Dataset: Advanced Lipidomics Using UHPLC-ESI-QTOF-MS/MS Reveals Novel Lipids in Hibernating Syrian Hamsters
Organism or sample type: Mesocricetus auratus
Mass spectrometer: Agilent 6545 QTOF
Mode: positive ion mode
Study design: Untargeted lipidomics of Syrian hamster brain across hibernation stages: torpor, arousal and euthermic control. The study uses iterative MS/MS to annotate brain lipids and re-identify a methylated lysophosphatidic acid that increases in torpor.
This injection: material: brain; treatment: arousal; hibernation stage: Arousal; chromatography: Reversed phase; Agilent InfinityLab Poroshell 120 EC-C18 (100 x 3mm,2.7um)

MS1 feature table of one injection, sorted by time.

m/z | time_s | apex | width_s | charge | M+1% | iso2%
475.339 | 144 | 6.3e3 | 7 | 1 | 28 | -
417.287 | 144 | 4.5e3 | 6 | 1 | 30 | -
426.369 | 144 | 3.1e3 | 10 | - | - | -
564.331 | 144 | 2.5e3 | 5 | 1 | 35 | -
407.256 | 144 | 2.1e3 | 5 | - | - | -
362.305 | 144 | 2.1e3 | 5 | - | - | -
483.319 | 144 | 1.7e3 | 5 | - | - | -
439.267 | 144 | 1.5e3 | 6 | - | - | -
692.412 | 144 | 1.3e3 | 9 | 1 | 54 | -
554.392 | 145 | 4.4e3 | 5 | 1 | 30 | -
578.345 | 145 | 3.7e3 | 5 | 1 | 28 | -
459.379 | 145 | 1.7e3 | 4 | - | - | -
648.387 | 145 | 1.7e3 | 5 | - | - | -
600.326 | 145 | 1.5e3 | 5 | - | - | -
397.308 | 145 | 1.0e3 | 24 | - | - | -
634.371 | 145 | 1.0e3 | 7 | - | - | -
736.438 | 145 | 8.4e2 | 8 | - | - | -
608.389 | 145 | 7.8e2 | 6 | - | - | -
341.263 | 146 | 2.9e3 | 7 | - | - | -
346.273 | 146 | 1.9e3 | 4 | - | - | -
373.212 | 146 | 1.6e3 | 5 | - | - | -
419.352 | 146 | 1.4e3 | 4 | - | - | -
636.389 | 146 | 1.4e3 | 10 | 1 | 40 | -
698.423 | 146 | 1.4e3 | 5 | - | - | -
455.214 | 146 | 1.3e3 | 6 | - | - | -
413.204 | 146 | 9.9e2 | 4 | - | - | -
622.372 | 146 | 8.8e2 | 25 | - | - | -
463.338 | 146 | 7.5e2 | 20 | - | - | -
732.444 | 147 | 1.8e3 | 5 | 1 | 58 | -
504.309 | 147 | 1.8e3 | 6 | 1 | 33 | -
636.351 | 147 | 1.7e3 | 6 | 1 | 45 | -
712.439 | 147 | 1.5e3 | 5 | - | - | -
357.240 | 147 | 1.2e3 | 8 | - | - | -
674.402 | 147 | 9.6e2 | 11 | - | - | -
497.424 | 147 | 9.1e2 | 21 | - | - | -
517.397 | 147 | 8.5e2 | 22 | - | - | -
252.160 | 147 | 7.3e2 | 15 | - | - | -
411.322 | 148 | 2.5e3 | 16 | 1 | 35 | -
680.413 | 149 | 1.7e3 | 6 | 1 | 44 | -
694.428 | 149 | 1.4e3 | 8 | 1 | 53 | -
451.299 | 149 | 7.6e2 | 20 | - | - | -
446.359 | 150 | 1.7e3 | 5 | - | - | -
650.366 | 150 | 1.5e3 | 7 | - | - | -
469.382 | 150 | 1.1e3 | 24 | - | - | -
476.275 | 151 | 2.1e3 | 5 | 1 | 29 | -
546.355 | 151 | 1.4e3 | 7 | - | - | -
528.308 | 151 | 1.1e3 | 4 | - | - | -
498.256 | 151 | 1.1e3 | 4 | - | - | -
428.380 | 151 | 9.2e2 | 6 | - | - | -
676.382 | 151 | 9.1e2 | 7 | - | - | -
313.273 | 151 | 8.4e2 | 15 | - | - | -
298.274 | 152 | 3.6e3 | 5 | - | - | -
282.279 | 152 | 3.4e3 | 6 | 1 | 21 | -
356.325 | 152 | 1.3e3 | 6 | - | - | -
568.360 | 152 | 1.1e3 | 6 | - | - | -
399.357 | 152 | 1.1e3 | 80 | - | - | -
668.412 | 152 | 7.4e2 | 7 | - | - | -
129.110 | 152 | 7.2e2 | 135 | - | - | -
342.337 | 153 | 4.2e3 | 7 | 1 | 26 | -
378.312 | 153 | 2.0e3 | 10 | - | - | -
694.463 | 153 | 1.8e3 | 11 | - | - | -
591.403 | 153 | 1.7e3 | 5 | - | - | -
400.292 | 153 | 9.9e2 | 73 | - | - | -
533.349 | 153 | 8.3e2 | 6 | - | - | -
690.396 | 153 | 8.1e2 | 17 | - | - | -
342.255 | 153 | 7.8e2 | 6 | - | - | -
317.248 | 154 | 5.6e3 | 5 | 1 | 24 | -
509.335 | 154 | 2.0e3 | 7 | - | - | -
656.377 | 154 | 1.8e3 | 6 | - | - | -
598.371 | 154 | 1.6e3 | 4 | - | - | -
570.355 | 154 | 1.2e3 | 4 | - | - | -
964.502 | 154 | 8.7e2 | 19 | - | - | -
662.402 | 154 | 7.7e2 | 27 | - | - | -
501.384 | 154 | 7.3e2 | 240 | - | - | -
285.229 | 155 | 5.0e3 | 211 | - | - | -
428.371 | 155 | 2.2e3 | 7 | - | - | -
412.389 | 155 | 2.2e3 | 6 | - | - | -
652.382 | 155 | 2.0e3 | 7 | 1 | 49 | -
670.392 | 155 | 1.8e3 | 5 | - | - | -
479.371 | 155 | 1.2e3 | 6 | - | - | -
544.338 | 156 | 6.3e3 | 5 | 1 | 31 | -
652.426 | 156 | 2.5e3 | 5 | 1 | 37 | -
349.211 | 156 | 1.8e3 | 5 | - | - | -
700.418 | 156 | 1.6e3 | 6 | - | - | -
322.273 | 156 | 1.5e3 | 4 | - | - | -
684.455 | 156 | 1.4e3 | 6 | - | - | -
431.214 | 156 | 1.4e3 | 5 | - | - | -
732.444 | 156 | 1.4e3 | 6 | - | - | -
299.270 | 156 | 1.2e3 | 8 | - | - | -
682.357 | 156 | 1.1e3 | 9 | - | - | -
612.350 | 156 | 1.1e3 | 5 | - | - | -
616.359 | 156 | 1.1e3 | 9 | - | - | -
379.315 | 156 | 8.6e2 | 6 | - | - | -
676.416 | 156 | 8.4e2 | 18 | - | - | -
600.325 | 157 | 4.7e3 | 5 | 1 | 32 | -
538.314 | 157 | 4.4e3 | 5 | 1 | 25 | -
395.305 | 157 | 3.5e3 | 23 | - | - | -
534.297 | 157 | 3.3e3 | 4 | - | - | -
578.356 | 157 | 3.2e3 | 4 | - | - | -
409.320 | 157 | 2.9e3 | 25 | - | - | -
520.303 | 157 | 2.7e3 | 6 | 1 | 27 | -
403.233 | 157 | 2.3e3 | 104 | - | - | -
638.280 | 157 | 1.4e3 | 4 | - | - | -
478.328 | 157 | 1.4e3 | 5 | - | - | -
560.309 | 157 | 1.2e3 | 4 | - | - | -
664.419 | 157 | 1.1e3 | 15 | 1 | 48 | -
357.319 | 157 | 1.0e3 | 10 | - | - | -
720.442 | 157 | 8.9e2 | 10 | - | - | -
720.478 | 157 | 8.1e2 | 8 | - | - | -
682.439 | 158 | 2.0e3 | 4 | - | - | -
504.309 | 158 | 2.0e3 | 6 | 1 | 37 | -
716.444 | 158 | 1.5e3 | 6 | 1 | 44 | -
648.350 | 158 | 1.3e3 | 6 | - | - | -
646.371 | 158 | 1.3e3 | 6 | 1 | 48 | -
608.355 | 158 | 1.2e3 | 4 | - | - | -
558.424 | 158 | 1.1e3 | 269 | - | - | -
714.433 | 159 | 3.3e3 | 5 | 1 | 38 | -
576.329 | 159 | 1.6e3 | 7 | 1 | 44 | -
590.345 | 159 | 1.3e3 | 5 | - | - | -
478.293 | 159 | 1.1e3 | 5 | 1 | 40 | -
360.362 | 159 | 1.1e3 | 26 | - | - | -
361.223 | 159 | 7.5e2 | 90 | - | - | -
552.329 | 160 | 2.9e3 | 7 | 1 | 34 | -
528.308 | 160 | 1.9e3 | 5 | - | - | -
361.285 | 160 | 1.8e3 | 4 | - | - | -
297.253 | 160 | 1.3e3 | 4 | - | - | -
680.448 | 160 | 8.7e2 | 13 | - | - | -
419.275 | 160 | 8.7e2 | 221 | - | - | -
572.372 | 160 | 7.7e2 | 4 | - | - | -
325.234 | 161 | 3.5e3 | 4 | - | - | -
303.232 | 161 | 2.9e3 | 6 | 1 | 25 | -
592.371 | 161 | 8.3e2 | 6 | - | - | -
640.347 | 161 | 7.5e2 | 6 | - | - | -
339.289 | 162 | 4.6e3 | 5 | - | - | -
302.305 | 162 | 3.7e3 | 7 | 1 | 30 | -
696.454 | 162 | 3.4e3 | 4 | 1 | 36 | -
443.305 | 162 | 3.1e3 | 30 | - | - | -
410.373 | 162 | 2.3e3 | 5 | - | - | -
660.385 | 162 | 2.3e3 | 6 | 1 | 41 | -
316.321 | 162 | 2.1e3 | 8 | - | - | -
538.361 | 162 | 1.6e3 | 5 | - | - | -
606.274 | 162 | 1.5e3 | 6 | - | - | -
473.375 | 162 | 1.2e3 | 9 | - | - | -
436.280 | 162 | 1.1e3 | 4 | - | - | -
712.220 | 162 | 1.1e3 | 4 | - | - | -
644.230 | 162 | 1.1e3 | 5 | - | - | -
543.409 | 162 | 9.9e2 | 11 | 1 | 57 | -
513.359 | 162 | 9.9e2 | 5 | - | - | -
566.261 | 162 | 8.3e2 | 4 | - | - | -
352.320 | 162 | 8.1e2 | 4 | - | - | -
455.348 | 162 | 7.4e2 | 20 | - | - | -
606.376 | 163 | 3.6e3 | 12 | 1 | 34 | -
498.256 | 163 | 3.5e3 | 5 | 1 | 27 | -
678.434 | 163 | 1.4e3 | 6 | 1 | 45 | -
319.283 | 163 | 1.0e3 | 7 | - | - | -
336.311 | 163 | 9.1e2 | 31 | - | - | -
622.249 | 163 | 8.2e2 | 4 | - | - | -
748.404 | 163 | 8.1e2 | 10 | - | - | -
540.245 | 163 | 7.4e2 | 4 | - | - | -
620.392 | 164 | 4.8e3 | 8 | 1 | 36 | -
472.374 | 164 | 2.3e3 | 8 | - | - | -
430.342 | 164 | 1.5e3 | 4 | - | - | -
372.289 | 164 | 9.2e2 | 4 | - | - | -
494.324 | 164 | 7.7e2 | 9 | - | - | -
329.160 | 164 | 7.7e2 | 60 | - | - | -
650.403 | 165 | 1.4e3 | 6 | - | - | -
652.412 | 165 | 1.1e3 | 13 | - | - | -
378.317 | 165 | 1.0e3 | 9 | - | - | -
392.283 | 166 | 3.5e3 | 4 | - | - | -
552.308 | 166 | 2.0e3 | 4 | - | - | -
564.331 | 166 | 1.8e3 | 5 | 1 | 48 | -
327.232 | 166 | 1.7e3 | 5 | - | - | -
800.455 | 166 | 8.4e2 | 4 | - | - | -
672.388 | 166 | 7.5e2 | 4 | - | - | -
608.390 | 167 | 3.2e3 | 7 | 1 | 34 | -
626.338 | 167 | 2.3e3 | 5 | - | - | -
470.383 | 167 | 1.6e3 | 7 | - | - | -
275.257 | 167 | 1.2e3 | 5 | - | - | -
387.240 | 167 | 1.0e3 | 7 | - | - | -
435.267 | 167 | 9.7e2 | 49 | - | - | -
439.343 | 167 | 8.2e2 | 7 | - | - | -
634.407 | 167 | 8.1e2 | 16 | - | - | -
413.304 | 167 | 7.7e2 | 12 | - | - | -
406.342 | 168 | 5.8e3 | 5 | 1 | 29 | -
348.289 | 168 | 5.6e3 | 5 | 1 | 31 | -
636.422 | 168 | 3.3e3 | 14 | 1 | 39 | -
461.286 | 168 | 2.8e3 | 137 | - | - | -
616.360 | 168 | 1.4e3 | 6 | - | - | -
648.286 | 168 | 1.2e3 | 4 | - | - | -
704.452 | 168 | 1.1e3 | 8 | - | - | -
311.258 | 168 | 1.1e3 | 9 | - | - | -
699.370 | 168 | 1.0e3 | 7 | 1 | 56 | -
467.325 | 168 | 9.6e2 | 4 | - | - | -
488.357 | 168 | 8.9e2 | 8 | - | - | -
283.273 | 168 | 8.6e2 | 5 | - | - | -
412.306 | 168 | 8.2e2 | 7 | - | - | -
602.344 | 168 | 7.3e2 | 11 | - | - | -
618.338 | 169 | 3.6e3 | 5 | 1 | 25 | -
622.406 | 169 | 3.4e3 | 14 | 1 | 42 | -
604.322 | 169 | 3.2e3 | 5 | 1 | 31 | -
